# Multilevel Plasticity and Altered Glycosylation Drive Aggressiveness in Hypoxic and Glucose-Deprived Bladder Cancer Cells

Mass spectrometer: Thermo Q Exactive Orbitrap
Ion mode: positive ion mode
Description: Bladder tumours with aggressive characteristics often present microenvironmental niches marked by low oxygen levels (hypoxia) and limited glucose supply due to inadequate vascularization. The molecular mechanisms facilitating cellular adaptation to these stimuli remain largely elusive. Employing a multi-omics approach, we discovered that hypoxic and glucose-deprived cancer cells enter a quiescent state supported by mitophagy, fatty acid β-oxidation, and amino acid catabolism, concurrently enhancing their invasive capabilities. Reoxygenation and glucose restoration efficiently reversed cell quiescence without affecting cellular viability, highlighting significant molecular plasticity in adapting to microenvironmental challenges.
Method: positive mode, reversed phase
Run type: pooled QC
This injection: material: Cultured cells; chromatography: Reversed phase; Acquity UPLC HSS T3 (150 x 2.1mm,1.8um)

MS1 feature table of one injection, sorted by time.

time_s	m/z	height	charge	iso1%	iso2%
956	170.4694	1.9e5	-	-	-
956	242.0346	1.9e5	-	-	-
956	127.9670	1.6e5	-	-	-
956	113.9767	1.6e5	-	-	-
956	173.0135	1.3e5	-	-	-
956	130.9608	1.3e5	-	-	-
956	136.0383	1.1e5	-	-	-
956	175.0545	1.1e5	-	-	-
956	150.9510	9.2e4	-	-	-
956	392.8653	8.4e4	-	-	-
956	404.8157	7.9e4	-	-	-
957	113.9965	3.2e5	-	-	-
957	113.9599	2.4e5	-	-	-
957	296.9176	1.3e5	-	-	-
957	96.9612	1.2e5	-	-	-
957	162.9737	8.5e4	-	-	-
958	147.9706	2.8e5	-	-	-
958	167.9820	2.3e5	-	-	-
958	249.9701	2.1e5	-	-	-
958	206.4342	1.8e5	-	-	-
958	136.0164	1.8e5	-	-	-
958	172.9899	1.0e5	-	-	-
958	162.9980	9.1e4	-	-	-
958	512.4752	8.2e4	-	-	-
958	209.9400	7.2e4	-	-	-
958	351.8389	6.7e4	-	-	-
959	113.9606	2.2e5	-	-	-
959	214.0035	1.6e5	-	-	-
959	153.9978	1.1e5	-	-	-
959	171.9851	1.1e5	-	-	-
959	199.0128	1.1e5	-	-	-
961	131.0064	2.2e5	-	-	-
961	139.9823	2.1e5	-	-	-
961	170.9811	2.0e5	-	-	-
961	130.9614	1.7e5	-	-	-
961	494.8112	1.4e5	-	-	-
961	141.9646	1.3e5	-	-	-
961	115.9681	9.9e4	-	-	-
961	252.9105	7.7e4	-	-	-
961	128.9998	6.6e4	-	-	-
962	130.9712	1.8e5	-	-	-
962	113.9704	1.3e5	-	-	-
962	208.4198	1.1e5	-	-	-
962	237.9350	1.0e5	-	-	-
962	153.9825	8.9e4	-	-	-
962	190.9874	6.8e4	-	-	-
963	303.8835	2.8e5	-	-	-
963	113.9319	2.7e5	-	-	-
963	202.9480	1.6e5	-	-	-
963	273.8933	1.5e5	-	-	-
963	132.9706	1.3e5	-	-	-
963	259.0499	1.1e5	-	-	-
963	193.0877	8.9e4	-	-	-
963	171.9326	8.5e4	-	-	-
963	130.0434	7.7e4	-	-	-
963	143.1258	7.2e4	-	-	-
964	186.0085	1.8e5	-	-	-
964	130.9707	1.8e5	-	-	-
964	132.9647	9.7e4	-	-	-
964	74.5313	8.9e4	-	-	-
966	231.0551	1.0e5	-	-	-
966	93.0704	7.7e4	-	-	-
966	90.0919	6.3e4	-	-	-
967	265.9807	1.1e5	-	-	-
967	173.9806	9.3e4	-	-	-
967	139.0204	9.2e4	-	-	-
968	128.9901	7.7e4	-	-	-
969	195.9489	1.4e5	-	-	-
969	229.0394	1.1e5	-	-	-
969	251.9140	1.0e5	-	-	-
969	194.9262	8.4e4	-	-	-
969	512.4755	8.1e4	-	-	-
969	202.0118	7.6e4	-	-	-
969	158.0123	6.8e4	-	-	-
970	204.0080	8.9e4	-	-	-
970	277.8981	6.2e4	-	-	-
972	136.0649	1.9e5	-	-	-
972	113.9511	1.3e5	-	-	-
972	136.0048	1.2e5	-	-	-
972	120.0282	7.9e4	-	-	-
973	113.9973	2.0e5	-	-	-
973	131.0075	1.7e5	-	-	-
973	219.1127	8.1e4	-	-	-
973	130.9735	7.0e4	-	-	-
974	130.9717	1.4e5	-	-	-
974	130.9504	1.0e5	-	-	-
976	130.9269	2.1e5	-	-	-
976	128.9551	1.4e5	-	-	-
976	236.0341	7.3e4	-	-	-
976	470.8114	6.7e4	-	-	-
977	130.9624	1.5e5	-	-	-
977	351.8387	8.9e4	-	-	-
977	208.4198	7.7e4	-	-	-
977	98.4867	5.6e4	-	-	-
978	297.9256	7.9e4	-	-	-
978	106.9924	7.1e4	-	-	-
979	102.9481	8.0e4	-	-	-
981	234.9471	1.0e5	-	-	-
981	218.0236	9.3e4	-	-	-
982	136.0164	1.8e5	-	-	-
982	113.9599	1.7e5	-	-	-
982	143.9626	7.9e4	-	-	-
982	128.9119	7.9e4	-	-	-
982	98.5156	6.8e4	-	-	-
982	144.9661	6.4e4	-	-	-
983	210.9327	7.3e4	-	-	-
986	120.0278	7.6e4	-	-	-
986	127.0215	6.8e4	-	-	-
987	141.9645	1.5e5	-	-	-
987	98.5158	8.9e4	-	-	-
987	124.0245	5.7e4	-	-	-
988	142.0349	8.6e4	-	-	-
988	136.0289	8.2e4	-	-	-
988	90.0919	7.6e4	-	-	-
988	126.9723	7.0e4	-	-	-
988	105.0339	6.3e4	-	-	-
989	135.9793	2.3e5	-	-	-
989	116.9722	8.0e4	-	-	-
989	139.0197	7.3e4	-	-	-
991	136.0168	1.6e5	-	-	-
991	111.0237	7.5e4	-	-	-
991	127.0469	7.2e4	-	-	-
991	123.0234	6.5e4	-	-	-
991	179.1431	6.3e4	-	-	-
991	172.1120	6.0e4	-	-	-
991	149.0295	5.4e4	-	-	-
992	100.0843	7.0e4	-	-	-
992	112.0954	6.7e4	-	-	-
992	175.9880	6.4e4	-	-	-
993	92.5229	9.0e4	-	-	-
993	113.9766	7.5e4	-	-	-
993	172.1695	6.3e4	-	-	-
995	136.0631	2.3e5	-	-	-
995	136.0161	2.0e5	-	-	-
995	160.9723	1.0e5	-	-	-
995	136.0381	9.4e4	-	-	-
995	102.0222	6.7e4	-	-	-
995	164.1151	6.7e4	-	-	-
995	162.9562	6.4e4	-	-	-
995	109.0764	5.3e4	-	-	-
996	88.1127	9.1e4	-	-	-
996	150.0914	8.5e4	-	-	-
998	113.9701	9.4e4	-	-	-
998	237.9348	5.9e4	-	-	-
1000	131.0069	1.2e5	-	-	-
1000	392.2874	5.8e4	-	-	-
1001	88.0238	7.8e4	-	-	-
1001	124.0246	5.2e4	-	-	-
1002	149.0598	7.9e4	-	-	-
1002	120.0283	7.5e4	-	-	-
1002	219.1127	7.0e4	-	-	-
1005	139.0203	9.3e4	-	-	-
1005	109.0111	8.2e4	-	-	-
1005	183.9854	6.8e4	-	-	-
1005	246.8621	6.5e4	-	-	-
1005	229.8929	5.7e4	-	-	-
1006	99.0141	2.5e5	-	-	-
1007	141.9541	1.2e5	-	-	-
1007	162.9563	6.8e4	-	-	-
1007	115.9681	5.5e4	-	-	-
1009	113.9600	1.6e5	-	-	-
1009	130.9277	1.0e5	-	-	-
1009	150.0914	7.9e4	-	-	-
1009	100.9322	6.9e4	-	-	-
1010	142.0037	1.1e5	-	-	-
1010	136.0042	9.0e4	-	-	-
1010	164.1150	6.2e4	-	-	-
1010	528.4986	6.2e4	-	-	-
1011	119.0399	7.7e4	-	-	-
1011	122.0281	7.5e4	-	-	-
1011	146.0390	6.7e4	-	-	-
1011	155.1431	6.6e4	-	-	-
1011	158.0392	5.6e4	-	-	-
1013	162.0549	8.6e4	-	-	-
1014	106.0084	7.4e4	-	-	-
1015	237.1162	7.5e4	-	-	-
1015	190.9874	6.0e4	-	-	-
1015	106.9924	6.0e4	-	-	-
1015	149.0296	5.1e4	-	-	-
1016	184.9858	5.4e4	-	-	-
1016	162.9835	5.4e4	-	-	-
1018	99.0340	7.6e4	-	-	-
1018	157.0111	7.5e4	-	-	-
1018	139.0942	5.5e4	-	-	-
1019	99.0142	2.9e5	-	-	-
1019	90.0089	1.6e5	-	-	-
1019	110.0605	7.3e4	-	-	-
1019	179.0719	6.6e4	-	-	-
1020	136.0164	2.1e5	-	-	-
1020	113.9601	1.8e5	-	-	-
1020	126.9723	6.1e4	-	-	-
1022	139.0200	9.8e4	-	-	-
1022	231.0550	8.6e4	-	-	-
1022	127.0470	6.3e4	-	-	-
1022	164.1265	5.7e4	-	-	-
1023	136.0383	1.3e5	-	-	-
1023	113.9768	1.2e5	-	-	-
1024	113.9316	1.9e5	-	-	-
1024	113.9604	1.2e5	-	-	-
1024	121.0077	7.6e4	-	-	-
